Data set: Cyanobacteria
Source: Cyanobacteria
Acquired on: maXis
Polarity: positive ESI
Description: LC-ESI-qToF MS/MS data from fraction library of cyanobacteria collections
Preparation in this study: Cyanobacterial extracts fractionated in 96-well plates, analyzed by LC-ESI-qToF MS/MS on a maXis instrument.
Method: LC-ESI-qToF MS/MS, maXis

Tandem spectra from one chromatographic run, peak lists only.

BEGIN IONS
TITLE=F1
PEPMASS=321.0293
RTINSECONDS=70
162.972 100
240.987 72
180.983 35
244.977 14
241.987 13
147.947 11
201.005 9
268.961 9
164.965 8
218.936 8
272.977 8
289.890 8
316.017 8
154.943 8
END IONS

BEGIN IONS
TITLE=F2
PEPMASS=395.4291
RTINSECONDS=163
140.143 100
288.037 46
239.252 45
183.183 41
141.145 40
283.007 38
170.166 37
393.210 37
179.133 36
189.024 36
222.089 36
334.410 36
357.055 34
283.302 33
END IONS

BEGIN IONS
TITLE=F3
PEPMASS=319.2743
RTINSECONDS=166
214.180 100
215.181 13
240.986 9
162.975 7
317.197 6
240.047 6
302.133 6
257.987 5
52.028 5
136.109 5
243.137 5
136.044 5
186.125 5
203.862 5
END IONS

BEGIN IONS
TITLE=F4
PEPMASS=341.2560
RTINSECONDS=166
256.937 100
162.973 91
96.938 85
149.863 79
155.151 76
47.909 71
120.049 70
280.052 70
213.875 67
136.918 65
265.002 65
221.135 64
235.091 64
279.174 62
END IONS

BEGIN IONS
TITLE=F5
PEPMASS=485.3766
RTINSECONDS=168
254.172 100
255.177 20
254.208 13
238.899 8
146.096 8
428.216 7
142.934 6
177.113 6
183.034 6
436.113 6
256.178 6
290.181 6
475.169 6
253.187 6
END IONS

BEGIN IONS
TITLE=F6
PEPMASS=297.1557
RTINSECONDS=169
197.090 100
198.092 32
241.079 7
265.141 7
237.106 6
171.125 6
139.115 6
228.144 6
107.084 6
108.062 6
161.094 6
139.007 5
142.984 5
176.974 5
END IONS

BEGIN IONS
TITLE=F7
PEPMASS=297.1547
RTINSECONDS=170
197.089 100
198.092 8
257.244 7
263.731 7
279.227 7
241.077 6
254.165 6
193.139 4
236.986 4
219.104 4
211.027 4
247.244 4
187.027 4
252.061 4
END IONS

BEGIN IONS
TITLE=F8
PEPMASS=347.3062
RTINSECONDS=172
242.210 100
243.211 16
312.736 8
343.075 6
295.077 6
278.137 6
300.268 6
175.959 6
141.989 6
333.305 6
213.026 5
158.082 5
272.899 5
328.231 5
END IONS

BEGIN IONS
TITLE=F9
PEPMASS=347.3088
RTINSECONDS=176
242.212 100
243.213 14
198.185 12
260.170 6
248.901 6
169.160 5
123.965 5
179.106 5
319.108 5
327.268 5
293.206 5
314.232 5
158.109 5
277.204 5
END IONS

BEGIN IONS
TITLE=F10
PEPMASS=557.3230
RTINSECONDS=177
319.346 100
550.716 88
329.171 85
473.169 77
406.074 76
171.065 73
323.184 71
324.132 71
326.228 70
474.798 70
544.941 70
497.071 68
461.421 67
351.193 64
END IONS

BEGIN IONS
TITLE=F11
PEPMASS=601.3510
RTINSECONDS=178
599.557 100
460.420 80
310.206 76
371.170 62
391.888 59
463.176 59
525.838 59
295.223 58
349.275 57
434.977 56
362.374 53
363.185 53
442.893 53
580.059 53
END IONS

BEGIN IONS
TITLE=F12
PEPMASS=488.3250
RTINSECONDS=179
254.174 100
255.177 32
413.273 9
485.375 8
465.186 7
384.233 7
432.734 7
179.990 6
351.145 6
288.928 6
273.183 6
409.710 6
215.179 6
342.244 6
END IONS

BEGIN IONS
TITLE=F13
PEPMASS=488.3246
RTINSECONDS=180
254.172 100
413.264 69
470.286 54
119.047 31
471.290 24
465.680 23
286.083 22
427.127 22
407.201 22
201.156 21
220.799 21
369.121 21
285.155 20
357.820 20
END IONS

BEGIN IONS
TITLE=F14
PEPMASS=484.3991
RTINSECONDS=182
254.173 100
413.268 43
266.999 20
205.164 18
475.205 17
466.255 17
412.290 17
445.225 16
395.240 16
159.086 16
210.133 16
193.924 15
227.146 15
299.071 15
END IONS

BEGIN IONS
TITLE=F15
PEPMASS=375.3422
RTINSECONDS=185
270.243 100
271.245 19
226.216 4
272.248 2
227.218 2
270.199 1
END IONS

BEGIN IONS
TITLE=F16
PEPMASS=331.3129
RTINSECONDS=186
270.243 100
271.247 24
226.217 13
272.251 6
243.192 4
241.872 4
118.085 4
236.174 4
149.130 4
154.984 4
252.157 4
160.006 4
233.977 3
113.041 3
END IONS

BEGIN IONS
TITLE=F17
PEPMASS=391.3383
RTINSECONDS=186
270.243 100
271.248 30
282.203 17
284.219 7
279.189 6
195.939 5
226.212 5
365.096 5
272.241 5
160.011 4
292.164 4
382.795 4
289.111 4
176.048 4
END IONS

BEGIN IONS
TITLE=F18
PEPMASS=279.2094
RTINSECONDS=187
277.176 100
255.019 67
207.141 63
105.977 58
225.069 58
239.988 53
218.971 52
105.069 50
277.108 49
167.956 48
98.059 47
162.980 47
185.963 47
240.984 47
END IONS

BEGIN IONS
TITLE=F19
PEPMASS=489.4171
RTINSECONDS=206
254.174 100
384.310 81
366.297 44
381.113 43
431.185 35
66.005 34
350.300 33
409.101 33
215.021 29
394.455 29
413.265 29
226.947 28
350.654 28
386.735 28
END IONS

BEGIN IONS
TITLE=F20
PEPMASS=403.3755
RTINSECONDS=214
298.274 100
299.276 32
300.278 6
224.004 3
378.155 2
185.797 2
347.906 2
194.137 2
246.994 2
299.738 2
256.236 2
78.967 2
77.879 2
134.157 2
END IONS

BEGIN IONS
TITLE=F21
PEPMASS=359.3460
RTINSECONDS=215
298.274 100
299.276 23
116.074 7
327.058 6
245.122 6
323.215 6
330.174 6
341.318 6
279.122 6
282.898 6
293.215 6
299.036 5
226.058 5
282.272 5
END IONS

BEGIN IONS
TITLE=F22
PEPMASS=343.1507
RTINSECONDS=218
341.113 100
317.170 26
329.762 19
207.788 18
197.040 15
204.045 14
301.166 14
321.186 14
240.983 14
267.002 14
251.137 13
279.121 13
318.184 13
258.148 12
END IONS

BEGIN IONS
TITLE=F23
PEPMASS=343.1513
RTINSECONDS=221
318.180 100
341.116 96
341.274 93
301.167 81
300.167 76
307.731 49
325.730 47
328.242 46
186.030 45
263.162 43
269.952 43
341.055 43
155.157 42
299.171 40
END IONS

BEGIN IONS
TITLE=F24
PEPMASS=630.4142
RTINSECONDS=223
343.131 100
627.368 29
628.378 21
310.234 19
344.129 17
345.125 12
628.427 8
343.176 8
453.176 7
361.139 7
139.941 7
277.086 6
252.200 6
311.249 6
END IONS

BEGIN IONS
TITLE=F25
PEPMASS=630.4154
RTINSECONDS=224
343.131 100
627.369 22
344.132 21
628.375 14
310.232 11
345.131 8
361.144 4
363.148 4
333.149 3
339.164 3
571.802 2
343.007 2
329.113 2
552.235 2
END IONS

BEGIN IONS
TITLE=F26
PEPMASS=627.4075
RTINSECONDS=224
343.129 100
310.233 16
270.244 11
344.132 10
624.356 9
625.366 8
361.138 6
248.067 5
419.220 5
624.880 5
442.188 4
362.144 4
424.179 4
311.245 4
END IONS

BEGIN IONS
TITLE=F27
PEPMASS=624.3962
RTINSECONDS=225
270.243 100
311.241 63
622.422 57
337.110 55
391.145 55
222.980 43
373.141 39
451.356 39
310.235 36
337.206 36
410.151 34
574.671 34
476.834 33
536.326 33
END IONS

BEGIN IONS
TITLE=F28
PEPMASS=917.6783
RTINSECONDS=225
343.131 100
630.379 70
631.382 19
344.132 16
624.356 14
599.445 10
632.375 9
345.133 8
311.237 8
270.246 7
642.365 7
915.610 7
619.462 6
643.370 6
END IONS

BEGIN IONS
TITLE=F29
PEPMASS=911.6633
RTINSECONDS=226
624.358 100
343.131 72
642.371 52
630.380 51
625.363 40
643.372 37
606.351 26
270.246 22
644.364 19
631.387 16
626.354 15
646.362 14
310.234 12
629.238 10
END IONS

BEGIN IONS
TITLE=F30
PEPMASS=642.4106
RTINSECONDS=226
343.131 100
354.260 27
355.131 22
355.264 17
344.133 15
270.240 14
310.226 12
618.916 11
356.179 9
361.147 9
345.132 9
624.352 9
170.014 7
171.863 7
END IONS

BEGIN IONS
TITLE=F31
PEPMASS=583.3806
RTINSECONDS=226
294.257 100
215.091 55
545.769 51
294.160 48
298.203 46
525.748 46
572.312 46
295.152 45
265.245 44
519.747 44
160.068 43
286.307 43
312.263 42
538.948 42
END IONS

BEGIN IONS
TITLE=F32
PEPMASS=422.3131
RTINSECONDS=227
334.197 100
343.129 77
310.236 62
391.148 40
355.124 34
294.167 33
405.288 30
356.122 27
335.202 26
337.114 22
293.196 21
374.137 20
404.280 18
304.192 18
END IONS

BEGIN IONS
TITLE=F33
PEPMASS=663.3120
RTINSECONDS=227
343.128 100
624.358 64
642.373 38
344.135 30
361.138 22
625.360 20
270.242 20
626.356 18
337.119 13
643.360 13
632.368 12
271.243 11
355.129 9
555.338 8
END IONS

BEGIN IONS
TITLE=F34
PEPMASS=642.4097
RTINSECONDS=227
343.131 100
344.134 34
354.264 20
345.129 10
310.233 6
355.269 6
361.135 5
355.127 5
624.355 4
310.270 4
255.134 4
295.193 4
302.721 4
361.247 4
END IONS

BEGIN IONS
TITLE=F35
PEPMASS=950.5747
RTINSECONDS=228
343.129 100
663.271 70
664.273 30
344.130 29
665.275 17
355.125 15
361.138 15
345.127 13
661.248 12
653.354 12
309.121 11
666.266 10
948.500 10
662.261 10
END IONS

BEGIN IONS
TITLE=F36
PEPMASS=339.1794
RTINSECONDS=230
299.166 100
317.177 50
318.184 14
300.171 13
301.176 9
171.010 7
135.027 6
298.354 6
240.986 6
263.168 5
263.197 5
282.157 5
317.217 5
195.061 5
END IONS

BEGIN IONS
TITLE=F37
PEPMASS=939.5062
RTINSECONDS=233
343.132 100
344.133 18
345.131 12
641.292 11
642.291 7
215.263 5
361.140 5
675.248 4
694.297 4
339.142 4
354.191 4
362.141 4
229.173 3
343.038 3
END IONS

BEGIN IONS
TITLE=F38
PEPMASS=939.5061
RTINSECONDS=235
343.130 100
344.135 21
641.289 14
345.123 9
663.280 9
642.370 6
611.310 5
179.819 5
323.149 4
343.285 4
880.325 4
884.812 4
342.679 4
648.315 4
END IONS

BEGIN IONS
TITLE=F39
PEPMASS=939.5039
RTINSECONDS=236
343.131 100
344.132 22
641.285 18
345.134 15
361.144 7
664.268 5
676.352 5
675.274 5
713.839 5
644.273 5
658.300 4
346.141 4
363.134 4
642.366 4
END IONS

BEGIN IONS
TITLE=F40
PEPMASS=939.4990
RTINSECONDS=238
343.131 100
344.135 28
641.286 17
642.292 12
345.130 12
640.552 7
288.916 5
196.905 5
885.819 5
310.241 5
642.369 4
176.100 4
359.101 4
621.364 4
END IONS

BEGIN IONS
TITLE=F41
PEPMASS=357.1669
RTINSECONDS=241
355.128 100
324.687 79
177.089 75
314.193 68
350.864 65
239.137 64
244.807 61
146.151 60
159.013 60
314.170 59
214.919 57
125.017 56
214.013 53
277.141 53
END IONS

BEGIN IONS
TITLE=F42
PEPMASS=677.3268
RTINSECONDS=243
357.147 100
343.132 82
358.151 76
437.192 41
344.135 39
321.157 36
360.255 35
612.384 30
389.229 29
393.145 29
456.208 29
356.086 29
369.146 29
135.000 27
END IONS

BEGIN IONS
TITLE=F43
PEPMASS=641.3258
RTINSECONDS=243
343.130 100
344.134 21
345.126 14
357.144 11
361.136 9
485.207 7
550.317 7
362.142 6
599.068 6
365.179 5
493.266 5
341.368 5
384.158 5
626.305 5
END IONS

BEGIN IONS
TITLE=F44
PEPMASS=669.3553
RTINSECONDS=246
357.145 100
358.148 31
343.135 20
375.171 13
361.327 10
270.255 10
371.165 9
520.941 9
633.751 8
372.160 8
344.131 8
375.130 7
633.065 7
225.091 7
END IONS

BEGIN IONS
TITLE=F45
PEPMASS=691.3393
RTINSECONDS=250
357.146 100
358.148 19
375.158 13
359.140 12
125.044 8
373.159 8
393.175 8
404.272 7
371.187 7
422.281 7
343.138 6
597.262 6
337.162 6
358.435 6
END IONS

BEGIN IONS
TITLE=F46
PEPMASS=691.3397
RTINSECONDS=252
357.145 100
358.150 12
359.139 11
343.131 5
604.472 5
617.178 5
354.198 5
447.041 5
236.018 4
331.214 4
335.171 4
364.275 4
398.158 4
507.158 4
END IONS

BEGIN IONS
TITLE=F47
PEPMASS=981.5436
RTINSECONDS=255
357.145 100
669.322 29
358.148 20
359.147 8
360.143 6
375.155 5
309.117 5
670.323 5
283.059 4
597.338 4
369.141 4
343.130 4
493.139 4
691.306 4
END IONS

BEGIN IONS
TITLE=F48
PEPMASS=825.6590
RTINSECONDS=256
424.304 100
425.306 37
357.150 16
210.143 12
406.292 10
209.137 9
126.052 8
169.068 8
168.061 8
426.308 7
294.166 7
407.291 7
253.168 7
285.146 6
END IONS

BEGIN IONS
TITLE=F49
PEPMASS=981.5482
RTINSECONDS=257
357.147 100
358.146 34
669.319 20
359.146 6
670.333 6
167.052 4
375.160 4
135.172 4
186.773 4
227.839 4
685.408 4
281.248 3
128.955 3
353.161 3
END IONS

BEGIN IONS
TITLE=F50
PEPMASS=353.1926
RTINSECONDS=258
313.183 100
331.192 59
314.190 13
295.175 12
332.197 9
315.193 7
171.010 7
125.064 5
311.181 5
283.354 5
322.923 5
335.158 5
115.980 5
333.213 5
END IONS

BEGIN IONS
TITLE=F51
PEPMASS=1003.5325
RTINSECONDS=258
691.304 100
357.146 79
692.304 39
693.305 29
358.147 24
694.293 21
335.160 15
685.288 10
602.349 9
670.311 8
984.424 8
998.447 8
723.304 8
338.102 7
END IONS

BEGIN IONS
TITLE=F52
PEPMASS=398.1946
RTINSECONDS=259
357.146 100
358.148 26
359.146 13
375.163 7
242.172 5
126.902 5
307.252 5
106.083 4
286.306 4
367.304 4
391.153 4
256.193 3
360.430 3
147.120 3
END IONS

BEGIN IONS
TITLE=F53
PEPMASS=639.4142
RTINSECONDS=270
637.400 100
357.141 89
331.187 87
628.907 86
591.356 82
147.089 80
636.888 73
547.337 72
95.107 70
221.135 66
321.171 65
431.037 65
221.177 64
325.188 64
END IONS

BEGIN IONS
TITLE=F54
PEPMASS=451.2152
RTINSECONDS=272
405.160 100
387.150 72
369.139 69
428.178 62
410.168 45
351.129 43
417.148 41
429.181 40
444.152 37
448.931 35
449.269 33
411.171 30
370.142 29
427.133 27
END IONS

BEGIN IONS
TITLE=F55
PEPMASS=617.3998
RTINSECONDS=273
615.392 100
606.886 78
327.190 66
276.163 64
155.097 63
265.168 63
534.634 62
464.683 58
606.388 58
177.115 57
394.922 57
170.933 56
615.886 56
164.100 54
END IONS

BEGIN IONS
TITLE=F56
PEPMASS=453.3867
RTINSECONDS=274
369.141 100
405.162 93
387.152 79
351.130 65
428.176 36
410.159 29
388.153 26
370.141 22
446.204 21
423.178 20
398.151 20
381.152 19
423.125 18
393.160 18
END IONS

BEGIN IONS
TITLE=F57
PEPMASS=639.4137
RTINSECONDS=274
636.880 100
586.232 93
243.150 87
637.400 83
230.126 81
287.179 81
343.197 81
615.210 78
600.444 77
379.937 75
636.365 75
487.106 74
133.091 70
124.076 68
END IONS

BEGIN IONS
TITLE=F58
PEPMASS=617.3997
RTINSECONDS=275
265.159 100
133.086 83
177.111 78
615.380 75
614.894 64
287.183 54
432.286 51
415.250 49
574.235 49
404.097 48
353.155 44
358.152 44
607.384 44
199.128 43
END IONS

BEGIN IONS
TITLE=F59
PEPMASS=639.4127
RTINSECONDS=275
636.877 100
345.218 77
331.197 73
243.162 71
637.411 69
166.100 63
636.903 63
123.010 62
459.494 56
561.734 55
133.086 53
144.076 50
223.152 50
622.402 50
END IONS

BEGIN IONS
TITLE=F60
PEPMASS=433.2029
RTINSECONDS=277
387.152 100
351.132 62
405.159 56
369.142 48
326.303 43
388.158 29
423.168 27
327.305 26
431.378 21
424.159 20
428.174 20
352.135 19
406.173 18
411.175 18
END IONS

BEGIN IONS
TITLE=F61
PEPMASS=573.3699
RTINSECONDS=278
570.319 100
243.152 91
571.357 87
265.156 71
124.078 65
340.082 65
453.249 64
133.085 61
473.760 61
562.363 61
563.353 60
351.146 59
481.261 57
134.103 55
END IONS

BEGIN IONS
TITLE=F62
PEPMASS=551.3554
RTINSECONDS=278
177.108 100
481.255 61
240.242 58
523.922 55
244.156 54
322.224 53
548.312 52
535.219 51
489.310 49
548.802 48
186.116 47
219.022 47
221.132 47
265.164 46
END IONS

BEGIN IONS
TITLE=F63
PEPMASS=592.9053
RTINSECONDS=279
567.194 100
133.086 96
532.332 69
584.367 65
102.967 59
309.182 57
177.109 56
584.600 56
121.898 55
344.237 55
166.090 54
349.180 54
481.253 54
579.727 54
END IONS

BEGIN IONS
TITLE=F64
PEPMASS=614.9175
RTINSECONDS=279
578.702 100
574.330 87
523.803 79
124.083 78
221.138 76
309.178 69
554.813 69
328.195 68
555.096 67
342.195 65
588.233 64
351.187 61
592.372 61
168.109 58
END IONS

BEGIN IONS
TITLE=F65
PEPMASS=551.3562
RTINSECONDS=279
540.344 100
177.112 94
351.124 84
415.254 83
166.950 62
210.115 62
243.152 61
515.724 61
344.134 60
265.157 59
489.147 59
232.132 57
309.188 56
331.234 56
END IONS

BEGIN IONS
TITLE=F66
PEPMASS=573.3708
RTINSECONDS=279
570.329 100
562.851 85
155.099 83
276.149 74
507.703 73
571.049 68
565.674 65
200.121 61
254.136 58
511.305 58
570.851 58
221.131 57
221.159 57
274.235 57
END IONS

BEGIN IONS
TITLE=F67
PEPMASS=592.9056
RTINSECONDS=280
584.364 100
177.111 69
299.170 66
243.151 62
221.135 59
567.816 58
525.323 57
341.210 55
466.805 52
191.142 51
199.122 49
300.217 49
362.267 49
122.065 46
END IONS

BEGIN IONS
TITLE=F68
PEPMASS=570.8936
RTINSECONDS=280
243.150 100
459.284 49
530.323 35
235.790 34
562.862 33
451.337 32
397.251 29
518.856 29
254.145 29
371.213 29
547.328 29
279.157 28
563.854 28
503.285 27
END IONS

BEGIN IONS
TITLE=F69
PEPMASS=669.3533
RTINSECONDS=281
357.147 100
358.151 27
359.144 14
375.154 4
639.397 4
346.360 4
397.089 4
643.232 4
515.282 3
104.982 3
639.356 3
310.099 3
408.731 3
481.297 3
END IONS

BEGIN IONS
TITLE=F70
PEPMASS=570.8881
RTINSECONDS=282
221.144 100
177.114 86
562.368 73
199.123 53
507.317 49
363.192 46
113.133 45
166.087 44
254.145 43
256.150 40
354.237 40
490.874 40
287.180 40
349.181 39
END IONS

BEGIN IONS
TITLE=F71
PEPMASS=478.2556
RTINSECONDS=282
387.150 100
428.175 71
369.138 69
410.170 53
392.158 48
407.154 44
405.162 37
388.153 35
446.188 27
370.146 26
409.152 22
423.175 22
406.169 21
389.142 20
END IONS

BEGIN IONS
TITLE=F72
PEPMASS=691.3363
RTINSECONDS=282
357.146 100
358.148 36
359.150 14
685.335 11
529.315 9
529.242 8
430.869 8
537.801 8
449.230 8
637.205 8
352.707 8
207.048 7
531.818 7
295.201 7
END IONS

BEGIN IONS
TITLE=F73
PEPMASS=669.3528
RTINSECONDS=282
357.148 100
358.148 23
375.154 12
359.145 8
639.395 7
122.873 4
210.126 4
609.332 4
600.172 4
657.369 4
494.775 4
600.523 4
515.291 3
332.884 3
END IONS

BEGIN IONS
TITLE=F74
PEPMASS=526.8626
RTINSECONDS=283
518.829 100
221.138 90
483.132 66
518.326 58
415.253 49
348.166 47
95.049 45
219.128 45
336.138 42
507.080 40
344.729 38
133.084 37
276.154 37
303.165 37
END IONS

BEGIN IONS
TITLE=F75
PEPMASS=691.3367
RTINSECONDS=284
357.148 100
358.150 48
336.161 12
357.321 9
537.283 9
661.390 8
516.791 8
251.082 8
375.151 8
360.148 8
277.100 8
359.148 7
298.172 7
645.226 7
END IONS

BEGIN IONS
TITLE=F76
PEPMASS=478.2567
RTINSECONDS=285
410.166 100
369.139 94
351.129 80
387.149 74
428.179 63
405.158 51
429.184 50
411.169 48
371.132 39
453.184 31
389.144 29
352.131 29
432.164 29
373.139 22
END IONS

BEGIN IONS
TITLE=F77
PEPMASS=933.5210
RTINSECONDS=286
478.232 100
480.228 36
479.234 23
481.230 8
482.233 3
462.780 2
479.398 2
478.153 2
340.805 1
358.146 1
474.254 1
477.257 1
341.040 1
307.012 1
END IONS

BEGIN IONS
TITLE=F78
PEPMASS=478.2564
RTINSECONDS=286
428.177 100
369.139 84
387.152 82
410.169 70
411.168 57
351.129 43
423.168 38
389.144 35
430.178 33
352.132 31
405.159 29
406.163 27
429.181 26
370.147 26
END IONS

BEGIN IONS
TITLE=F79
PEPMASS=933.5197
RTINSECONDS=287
478.232 100
480.229 37
479.235 28
481.228 9
482.234 2
479.347 2
481.366 1
461.210 1
476.316 1
609.729 1
442.246 1
478.357 1
478.142 1
719.013 1
END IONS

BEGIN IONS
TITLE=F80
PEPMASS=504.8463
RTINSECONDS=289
232.131 100
496.815 82
464.198 71
463.190 68
298.170 67
471.282 62
276.153 53
482.208 51
265.166 50
496.302 50
133.085 49
199.128 49
221.141 49
455.204 48
END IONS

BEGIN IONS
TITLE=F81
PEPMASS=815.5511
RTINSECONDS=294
478.230 100
813.404 47
705.296 43
179.122 36
303.030 34
738.901 34
357.152 33
358.154 32
736.643 30
479.236 30
713.156 30
740.949 30
774.143 30
481.227 29
END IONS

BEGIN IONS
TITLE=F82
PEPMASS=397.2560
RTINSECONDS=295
357.144 100
358.154 20
296.298 12
177.112 11
268.121 11
385.985 9
302.822 9
150.863 8
297.197 8
203.152 8
375.161 8
365.048 7
111.116 7
359.146 7
END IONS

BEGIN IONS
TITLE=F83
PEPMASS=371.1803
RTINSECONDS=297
369.347 100
345.212 56
328.198 34
327.197 32
236.270 20
346.220 20
326.093 19
179.016 18
201.042 17
106.082 17
268.143 16
294.363 15
258.275 15
357.032 14
END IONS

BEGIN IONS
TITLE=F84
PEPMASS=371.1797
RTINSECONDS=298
369.347 100
327.191 49
345.208 34
329.198 30
328.200 29
369.306 23
347.202 20
369.145 18
258.115 18
284.092 18
305.216 16
337.697 16
299.128 16
256.997 15
END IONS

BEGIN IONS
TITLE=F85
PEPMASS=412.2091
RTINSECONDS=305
371.162 100
372.163 33
387.157 15
373.155 10
391.714 9
397.675 8
395.306 8
323.230 7
330.673 7
374.165 7
332.223 7
101.004 7
406.185 7
331.220 6
END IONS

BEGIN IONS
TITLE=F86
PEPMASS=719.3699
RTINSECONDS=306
371.163 100
372.167 21
698.448 18
373.158 17
680.419 16
298.277 11
145.974 9
298.165 8
338.266 8
207.051 8
372.250 6
55.898 6
691.258 6
339.268 6
END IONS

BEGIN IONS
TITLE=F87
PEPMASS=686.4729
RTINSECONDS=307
371.163 100
357.147 33
372.167 26
373.170 16
683.434 13
684.436 13
105.004 12
338.267 12
112.123 9
373.899 9
226.102 8
358.154 8
298.268 8
374.164 8
END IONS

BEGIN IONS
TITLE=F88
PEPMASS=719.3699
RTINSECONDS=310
371.161 100
680.422 63
681.421 34
698.433 23
372.163 16
470.222 15
637.404 13
618.370 12
682.425 12
663.400 11
389.170 11
349.176 11
338.267 10
662.398 10
END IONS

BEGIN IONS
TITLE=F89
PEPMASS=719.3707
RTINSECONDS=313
371.162 100
680.420 38
372.166 29
407.180 20
681.414 17
698.431 13
373.159 13
408.188 11
367.184 9
609.360 7
673.036 7
697.466 7
262.755 7
401.254 6
END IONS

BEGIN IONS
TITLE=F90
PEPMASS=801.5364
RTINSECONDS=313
371.162 100
753.366 58
751.335 47
372.174 40
441.143 36
478.219 35
752.358 34
799.521 34
484.015 32
721.331 31
779.444 31
338.251 30
735.331 30
387.131 29
END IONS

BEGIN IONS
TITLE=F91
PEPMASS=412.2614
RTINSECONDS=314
371.161 100
372.168 27
373.160 6
409.234 5
345.690 5
410.156 4
371.375 4
398.215 4
285.180 4
338.265 4
387.149 4
392.174 4
351.127 4
389.176 3
END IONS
